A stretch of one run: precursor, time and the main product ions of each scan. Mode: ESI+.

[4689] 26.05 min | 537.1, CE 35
# ABUNDANT [> 30 %]
361.1
# LOW ABUNDANCE [≤ 10 %]
347.2

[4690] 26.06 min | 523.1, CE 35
# ABUNDANT [> 30 %]
347.1

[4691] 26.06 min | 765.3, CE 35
# ABUNDANT [> 30 %]
733.2, 608.1, 576.2
# LESS ABUNDANT [10–30 %]
729.3, 715.1, 550.2
# LOW ABUNDANCE [≤ 10 %]
751.4, 747.0, 739.3, 728.6, 705.2, 697.3, 689.3, 679.0, 673.2, 629.2, 612.1, 594.0, 564.1, 542.6, 532.3, 401.1

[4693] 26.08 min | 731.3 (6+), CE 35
# ABUNDANT [> 30 %]
831.9, 826.3, 799.3
# LESS ABUNDANT [10–30 %]
950.6, 828.3, 822.7, 795.8, 793.8, 693.5
# LOW ABUNDANCE [≤ 10 %]
999.2, 998.4, 991.1, 850.3, 838.9, 824.6, 806.2, 716.3, 709.6, 699.2, 688.7, 666.2, 229.1

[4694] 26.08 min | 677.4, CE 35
# ABUNDANT [> 30 %]
429.4, 411.3
# LESS ABUNDANT [10–30 %]
659.2, 645.2, 393.3, 285.3
# LOW ABUNDANCE [≤ 10 %]
657.4, 644.6, 641.2, 638.7, 627.1, 623.1, 618.3, 615.4, 560.3, 523.3, 522.4, 357.1, 305.4, 303.5, 297.3, 286.3

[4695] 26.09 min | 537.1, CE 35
# ABUNDANT [> 30 %]
361.1

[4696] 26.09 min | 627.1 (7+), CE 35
# ABUNDANT [> 30 %]
799.2, 693.5, 688.7, 666.2, 661.5
# LESS ABUNDANT [10–30 %]
839.0, 795.8, 793.3, 790.2, 699.1, 692.6, 685.8, 608.5, 594.6, 581.7, 229.2
# LOW ABUNDANCE [≤ 10 %]
718.1, 717.4, 690.4, 671.0, 663.2, 658.6

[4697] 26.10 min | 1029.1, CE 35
# ABUNDANT [> 30 %]
1012.3, 1009.7, 1008.3, 1007.4, 1004.7, 1002.3, 1001.0, 998.0, 992.9, 989.9
# LESS ABUNDANT [10–30 %]
1014.4, 1010.5, 1005.3, 996.8, 995.7, 993.6, 990.8, 986.6, 977.8, 975.2, 965.5, 957.2

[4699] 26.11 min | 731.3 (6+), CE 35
# ABUNDANT [> 30 %]
831.9, 826.3, 799.3
# LESS ABUNDANT [10–30 %]
828.1, 822.8, 795.5, 793.5, 709.6, 693.4
# LOW ABUNDANCE [≤ 10 %]
1005.2, 999.3, 983.9, 964.4, 950.1, 895.0, 838.1, 828.8, 824.7, 806.1, 794.5, 688.6, 229.2

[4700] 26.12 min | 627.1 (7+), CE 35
# ABUNDANT [> 30 %]
799.3, 693.4, 688.9, 666.2, 661.6
# LESS ABUNDANT [10–30 %]
950.3, 806.0, 793.6, 771.7, 717.7, 716.4, 699.3, 694.0, 692.5, 690.4, 688.2, 685.9, 658.8, 608.3, 566.0, 558.2, 229.2

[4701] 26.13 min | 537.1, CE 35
# ABUNDANT [> 30 %]
361.1

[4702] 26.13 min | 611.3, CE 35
# ABUNDANT [> 30 %]
579.3, 450.3, 449.2, 399.2, 398.2, 397.2, 363.2, 362.2, 361.1
# LESS ABUNDANT [10–30 %]
448.3, 438.1
# LOW ABUNDANCE [≤ 10 %]
593.1, 578.3, 437.1, 436.2, 370.3, 369.2, 367.2, 366.2, 365.2, 196.3, 195.2

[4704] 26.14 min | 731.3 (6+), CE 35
# ABUNDANT [> 30 %]
831.9, 826.3, 799.2
# LESS ABUNDANT [10–30 %]
828.2, 822.8, 795.7, 709.6, 693.4
# LOW ABUNDANCE [≤ 10 %]
1005.2, 998.7, 984.2, 950.1, 839.0, 824.8, 823.5, 806.0, 800.0, 793.7, 790.2, 688.6, 666.3, 661.5

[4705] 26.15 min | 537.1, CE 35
# ABUNDANT [> 30 %]
361.1

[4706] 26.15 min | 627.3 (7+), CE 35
# ABUNDANT [> 30 %]
799.3, 793.7, 693.6, 688.7, 666.4, 661.7
# LESS ABUNDANT [10–30 %]
950.5, 806.4, 800.0, 795.6, 794.9, 717.8, 699.1, 693.0, 689.4, 685.9, 608.5, 605.6, 594.4, 593.2, 581.6, 229.2

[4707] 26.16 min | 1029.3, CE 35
# ABUNDANT [> 30 %]
1007.6, 1004.8, 1001.1, 997.9, 993.8, 993.0, 992.0, 991.0
# LESS ABUNDANT [10–30 %]
1012.6, 1006.7, 1001.7, 995.6, 990.0, 985.7, 982.7, 977.7, 965.4

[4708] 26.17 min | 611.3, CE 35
# ABUNDANT [> 30 %]
579.4, 450.1, 449.2, 399.2, 398.2, 397.2, 363.1, 362.1, 361.1
# LESS ABUNDANT [10–30 %]
578.4, 448.2, 438.1, 369.2, 366.3, 196.2, 195.0
# LOW ABUNDANCE [≤ 10 %]
593.1, 437.2, 436.3, 367.3, 365.3, 236.2

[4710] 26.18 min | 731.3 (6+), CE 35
# ABUNDANT [> 30 %]
831.9, 826.3, 799.2
# LESS ABUNDANT [10–30 %]
943.2, 850.1, 839.0, 828.1, 822.7, 819.3, 795.6, 793.7, 710.1, 693.5
# LOW ABUNDANCE [≤ 10 %]
991.2, 950.3, 904.4, 895.8, 828.8, 790.1, 688.9, 666.3, 229.3

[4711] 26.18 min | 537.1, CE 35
# ABUNDANT [> 30 %]
361.1

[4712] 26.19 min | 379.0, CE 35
# ABUNDANT [> 30 %]
311.0, 310.0

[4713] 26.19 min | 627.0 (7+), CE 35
# ABUNDANT [> 30 %]
799.3, 693.3, 688.8, 666.3, 661.7
# LESS ABUNDANT [10–30 %]
795.7, 793.8, 790.3, 772.0, 718.0, 716.1, 688.2, 685.7, 663.3, 658.7, 608.4, 597.0, 567.2, 229.2
# LOW ABUNDANCE [≤ 10 %]
839.0, 698.8, 686.4

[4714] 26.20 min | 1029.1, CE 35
# ABUNDANT [> 30 %]
1010.6, 1007.7, 1005.2, 1000.8, 998.2, 996.0
# LESS ABUNDANT [10–30 %]
1014.5, 1012.4, 1011.4, 1009.5, 1001.6, 999.9, 994.0, 992.9, 989.2, 986.1, 969.8, 965.1, 963.9, 944.7, 848.0
# LOW ABUNDANCE [≤ 10 %]
946.0

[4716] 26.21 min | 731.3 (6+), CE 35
# ABUNDANT [> 30 %]
831.9, 826.3, 799.3
# LESS ABUNDANT [10–30 %]
828.2, 793.7, 688.8
# LOW ABUNDANCE [≤ 10 %]
998.5, 991.1, 964.4, 960.4, 950.0, 943.4, 904.3, 839.2, 822.9, 806.3, 795.7, 720.1, 709.5, 693.3, 690.5, 638.4

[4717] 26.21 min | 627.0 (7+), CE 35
# ABUNDANT [> 30 %]
799.3, 693.5, 688.9, 666.4
# LESS ABUNDANT [10–30 %]
806.1, 795.1, 793.7, 716.5, 699.0, 692.5, 690.3, 688.3, 685.9, 663.2, 661.9, 661.3, 591.0, 571.0, 229.2
# LOW ABUNDANCE [≤ 10 %]
718.2, 608.3, 594.7

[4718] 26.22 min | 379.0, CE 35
# ABUNDANT [> 30 %]
311.0, 310.0

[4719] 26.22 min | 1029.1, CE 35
# ABUNDANT [> 30 %]
1012.7, 1009.9, 1007.8, 1004.7, 1001.4, 1000.6, 992.4, 990.0, 988.5
# LESS ABUNDANT [10–30 %]
1015.8, 1006.2, 1005.4, 999.7, 997.8, 996.3, 993.3, 984.8, 984.0, 982.6, 978.3, 975.1, 964.1

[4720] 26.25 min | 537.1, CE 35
# ABUNDANT [> 30 %]
361.1

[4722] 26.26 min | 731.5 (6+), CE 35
# ABUNDANT [> 30 %]
831.9, 826.3, 799.3
# LESS ABUNDANT [10–30 %]
998.6, 838.7, 828.4, 822.8, 795.7, 794.0, 709.6, 693.4, 688.8
# LOW ABUNDANCE [≤ 10 %]
1005.2, 984.2, 964.6, 950.0, 850.1, 806.1, 793.4, 790.3, 685.8, 229.1

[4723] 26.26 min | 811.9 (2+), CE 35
# ABUNDANT [> 30 %]
737.5, 681.0
# LESS ABUNDANT [10–30 %]
1166.6, 1165.6, 788.9, 736.7, 723.6, 680.2
# LOW ABUNDANCE [≤ 10 %]
1223.5, 1222.6, 1221.8, 1164.6, 1067.5, 1066.6, 794.4, 793.7, 789.6, 780.6, 729.0, 722.6, 666.8, 666.2

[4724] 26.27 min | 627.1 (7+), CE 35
# ABUNDANT [> 30 %]
799.3, 693.4, 688.8, 666.2, 661.7
# LESS ABUNDANT [10–30 %]
838.0, 806.3, 795.3, 794.0, 793.3, 790.5, 771.8, 754.8, 699.1, 685.8, 654.9, 608.4, 594.5, 572.8, 229.3
# LOW ABUNDANCE [≤ 10 %]
741.0, 576.2

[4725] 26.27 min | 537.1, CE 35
# ABUNDANT [> 30 %]
361.1

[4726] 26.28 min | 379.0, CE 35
# ABUNDANT [> 30 %]
311.0, 310.0

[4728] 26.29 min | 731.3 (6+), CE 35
# ABUNDANT [> 30 %]
831.9, 826.4, 799.3
# LESS ABUNDANT [10–30 %]
828.2, 823.1, 822.5, 795.6, 793.8, 693.4
# LOW ABUNDANCE [≤ 10 %]
1005.2, 998.8, 964.6, 950.4, 943.1, 923.3, 850.1, 838.8, 805.9, 789.9, 710.0, 688.8, 229.2

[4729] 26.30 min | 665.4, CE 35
# ABUNDANT [> 30 %]
647.0, 646.1, 633.7, 633.0, 561.0, 554.3, 471.3
# LESS ABUNDANT [10–30 %]
643.2, 629.3, 621.4, 620.1, 584.4, 519.5, 514.6, 508.3, 489.2, 467.7, 435.4, 377.3, 351.1, 345.3, 308.1

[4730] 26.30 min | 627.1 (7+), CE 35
# ABUNDANT [> 30 %]
799.2, 693.5, 688.9, 666.2, 661.6
# LESS ABUNDANT [10–30 %]
950.2, 838.5, 793.6, 771.8, 768.3, 716.6, 699.0, 690.4, 685.9, 663.1, 658.9, 608.4, 590.6, 229.2
# LOW ABUNDANCE [≤ 10 %]
795.4, 740.3, 597.2

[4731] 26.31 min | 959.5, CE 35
# ABUNDANT [> 30 %]
913.1, 877.5, 797.3, 783.3
# LESS ABUNDANT [10–30 %]
941.3, 839.3, 810.0, 635.4, 385.0, 374.9
# LOW ABUNDANCE [≤ 10 %]
927.4, 881.4, 617.1, 393.1, 353.3, 344.9

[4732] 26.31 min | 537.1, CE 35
# ABUNDANT [> 30 %]
361.1

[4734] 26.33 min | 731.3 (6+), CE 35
# ABUNDANT [> 30 %]
831.9, 826.3, 799.2
# LESS ABUNDANT [10–30 %]
1005.1, 998.7, 828.2, 822.7, 795.8, 793.8, 709.7, 693.2
# LOW ABUNDANCE [≤ 10 %]
990.9, 949.9, 923.4, 849.8, 838.7, 823.5, 821.0, 793.2, 690.7, 689.2, 229.2

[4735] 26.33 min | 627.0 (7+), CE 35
# ABUNDANT [> 30 %]
799.3, 793.5, 693.4, 688.8, 666.3, 661.5, 608.2
# LESS ABUNDANT [10–30 %]
838.7, 806.1, 795.6, 794.3, 760.4, 698.9, 692.6, 690.4, 685.8, 662.5, 658.5, 604.6, 596.9, 572.6, 229.1

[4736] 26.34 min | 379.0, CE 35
# ABUNDANT [> 30 %]
311.0, 310.0

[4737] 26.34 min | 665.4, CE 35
# ABUNDANT [> 30 %]
647.1, 636.6, 633.2, 623.1, 611.5, 577.2, 572.0, 570.9, 553.6, 532.5, 524.4, 471.1, 285.3
# LESS ABUNDANT [10–30 %]
649.3, 615.1, 608.1, 604.2, 543.0, 330.3, 310.8, 296.4, 240.7

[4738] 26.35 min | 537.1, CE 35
# ABUNDANT [> 30 %]
361.1

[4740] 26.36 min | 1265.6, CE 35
# ABUNDANT [> 30 %]
1235.4, 1207.6

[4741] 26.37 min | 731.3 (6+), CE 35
# ABUNDANT [> 30 %]
831.8, 828.3, 826.4, 799.2
# LESS ABUNDANT [10–30 %]
1005.1, 998.7, 991.2, 850.1, 838.7, 822.7, 819.1, 795.7, 793.7, 709.5, 693.4
# LOW ABUNDANCE [≤ 10 %]
950.3, 904.3, 866.2, 825.7, 824.4, 790.0, 768.3

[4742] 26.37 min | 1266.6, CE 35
# ABUNDANT [> 30 %]
1230.2, 1168.8, 966.3
# LESS ABUNDANT [10–30 %]
1248.5, 1247.5, 1229.5, 975.5, 811.6, 616.3, 608.2
# LOW ABUNDANCE [≤ 10 %]
521.3

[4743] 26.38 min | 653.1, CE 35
# ABUNDANT [> 30 %]
345.1
# LESS ABUNDANT [10–30 %]
521.0, 330.1
# LOW ABUNDANCE [≤ 10 %]
586.8, 586.1, 498.1

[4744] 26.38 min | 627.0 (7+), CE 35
# ABUNDANT [> 30 %]
799.2, 693.6, 688.8, 666.7, 666.1, 661.5
# LESS ABUNDANT [10–30 %]
806.2, 793.9, 793.0, 771.9, 768.4, 716.4, 699.1, 692.6, 690.4, 685.6, 683.3, 663.1, 608.3, 597.2, 581.8, 229.2

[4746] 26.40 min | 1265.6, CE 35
# ABUNDANT [> 30 %]
1178.5, 1168.7, 898.0, 688.7, 678.4
# LESS ABUNDANT [10–30 %]
975.3, 714.2

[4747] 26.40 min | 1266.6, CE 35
# ABUNDANT [> 30 %]
1250.4, 890.9
# LESS ABUNDANT [10–30 %]
1212.3, 1139.8, 1117.9, 1066.4, 907.2, 774.3, 644.7, 498.5
# LOW ABUNDANCE [≤ 10 %]
841.4

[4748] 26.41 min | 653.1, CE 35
# ABUNDANT [> 30 %]
345.1
# LESS ABUNDANT [10–30 %]
521.0, 330.0
# LOW ABUNDANCE [≤ 10 %]
586.7, 498.8

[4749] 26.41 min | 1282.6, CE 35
# ABUNDANT [> 30 %]
1112.1, 1064.0
# LESS ABUNDANT [10–30 %]
1183.5, 978.8, 958.4
# LOW ABUNDANCE [≤ 10 %]
690.1

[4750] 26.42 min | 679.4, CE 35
# ABUNDANT [> 30 %]
647.2, 629.4
# LESS ABUNDANT [10–30 %]
661.1, 633.1, 620.4, 522.3, 490.1
# LOW ABUNDANCE [≤ 10 %]
665.8, 653.6, 643.1, 633.7, 611.2, 568.1, 561.3, 551.3, 518.8, 494.1, 459.2, 457.2, 422.3, 353.4, 340.2

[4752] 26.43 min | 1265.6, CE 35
# ABUNDANT [> 30 %]
1236.4, 1172.6, 1073.5, 800.2, 647.2
# LESS ABUNDANT [10–30 %]
932.3, 589.7

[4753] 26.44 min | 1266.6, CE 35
# ABUNDANT [> 30 %]
1031.2, 813.4, 640.3, 569.5
# LESS ABUNDANT [10–30 %]
742.5

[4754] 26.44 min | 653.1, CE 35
# ABUNDANT [> 30 %]
345.0
# LESS ABUNDANT [10–30 %]
521.1, 330.1
# LOW ABUNDANCE [≤ 10 %]
586.5, 498.5

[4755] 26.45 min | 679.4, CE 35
# ABUNDANT [> 30 %]
647.3
# LESS ABUNDANT [10–30 %]
661.2, 633.1, 629.2, 522.2, 508.4, 484.5
# LOW ABUNDANCE [≤ 10 %]
657.7, 650.9, 646.6, 643.4, 642.7, 635.2, 634.2, 619.1, 607.5, 593.0, 586.3, 570.4, 482.2, 464.2, 359.1

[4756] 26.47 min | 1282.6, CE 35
# ABUNDANT [> 30 %]
1231.3, 1138.4, 1038.9, 1008.0, 963.7
# LESS ABUNDANT [10–30 %]
609.5

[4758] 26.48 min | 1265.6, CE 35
# ABUNDANT [> 30 %]
1109.3, 1104.3, 971.1
# LESS ABUNDANT [10–30 %]
1109.9, 566.9
# LOW ABUNDANCE [≤ 10 %]
968.4, 933.3, 634.2

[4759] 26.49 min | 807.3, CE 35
# ABUNDANT [> 30 %]
775.2, 613.1
# LESS ABUNDANT [10–30 %]
645.1
# LOW ABUNDANCE [≤ 10 %]
757.2, 731.2, 684.2, 652.1, 595.3, 522.1, 492.2, 490.1, 448.1

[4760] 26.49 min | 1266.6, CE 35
# ABUNDANT [> 30 %]
1247.1, 1244.4, 1205.3, 1202.0, 1167.6, 1110.8
# LESS ABUNDANT [10–30 %]
1222.2, 1132.3, 1086.4, 967.9, 497.7, 458.0
# LOW ABUNDANCE [≤ 10 %]
1129.9, 1104.0, 966.3, 702.4

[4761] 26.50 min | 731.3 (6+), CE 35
# ABUNDANT [> 30 %]
831.9, 826.4, 799.2
# LESS ABUNDANT [10–30 %]
998.6, 828.2, 823.0, 795.8, 794.1, 709.5, 693.5, 688.9
# LOW ABUNDANCE [≤ 10 %]
999.4, 991.1, 949.9, 916.9, 838.3, 789.8, 768.5, 699.0, 666.3, 558.3, 229.2

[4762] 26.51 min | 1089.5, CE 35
# ABUNDANT [> 30 %]
1071.2, 927.3, 737.2, 735.3, 591.5, 471.1
# LESS ABUNDANT [10–30 %]
1030.4, 969.5, 912.9, 867.4, 850.5, 753.4, 752.3, 572.9, 529.7, 517.5, 485.3, 482.4, 458.1, 442.5, 408.1, 405.1

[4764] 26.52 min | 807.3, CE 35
# ABUNDANT [> 30 %]
775.2, 613.2
# LESS ABUNDANT [10–30 %]
645.2
# LOW ABUNDANCE [≤ 10 %]
757.1, 684.2, 652.2, 595.1, 522.2, 490.2, 448.2

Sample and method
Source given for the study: Spinacia oleracea
Acquired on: LTQ-FT (Thermo Fisher Scientific)
Sample: tissue: leaf; cultivar: Wasesaradaakari; organism: Spinacia oleracea
Data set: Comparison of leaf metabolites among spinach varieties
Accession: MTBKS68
